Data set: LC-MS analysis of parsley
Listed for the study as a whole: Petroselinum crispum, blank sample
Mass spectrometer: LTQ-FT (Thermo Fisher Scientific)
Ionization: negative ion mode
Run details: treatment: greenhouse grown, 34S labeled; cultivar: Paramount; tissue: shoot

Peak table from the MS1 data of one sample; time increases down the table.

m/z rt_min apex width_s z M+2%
554.8384 57.23 1.8e4 29 - -
480.4488 57.27 2.7e4 16 - -
557.0951 57.30 1.8e4 11 - -
1137.2518 57.33 3.5e4 15 1 -
1277.3254 57.33 3.1e4 11 1 32
739.2100 57.33 2.1e4 34 - -
1169.1882 57.37 4.2e4 14 1 27
1153.2253 57.37 2.6e4 16 1 29
1207.2788 57.37 2.3e4 41 1 -
526.2054 57.37 2.2e4 10 - -
1139.2280 57.37 2.1e4 15 1 -
675.1945 57.41 4.1e4 14 1 -
579.1131 57.45 1.7e4 19 - -
1389.3768 57.48 1.7e4 19 1 45
787.2463 57.51 7.0e4 17 1 8
933.3196 57.66 4.6e4 15 1 14
979.3257 57.66 3.9e4 15 1 16
572.1357 57.70 1.0e5 17 2 -
1189.2693 57.70 6.7e4 17 1 20
587.1411 57.74 4.5e4 24 1 4
799.2461 57.74 1.8e4 35 - -
801.2036 57.78 1.0e5 22 1 8
571.1464 57.82 2.1e4 20 1 -
1207.2791 57.91 3.1e4 10 1 21
1299.2917 57.91 2.4e4 10 - -
731.1830 57.95 2.9e4 15 1 8
855.2356 58.00 5.8e4 18 1 10
833.2507 58.12 1.1e5 15 1 10
789.2618 58.12 2.4e4 15 1 8
599.2515 58.25 5.1e4 18 1 6
817.2561 58.38 4.9e4 16 1 8
895.3030 58.51 3.9e4 15 1 12
935.4494 58.59 3.8e4 12 1 12
933.4539 58.59 2.1e4 12 1 -
427.1403 58.59 1.8e4 20 1 -
943.2665 58.63 1.0e5 17 1 14
357.1923 58.63 3.0e4 17 1 -
933.3190 58.67 9.1e4 15 1 14
1205.3362 58.67 4.5e4 12 1 23
661.2884 58.76 3.8e4 17 1 6
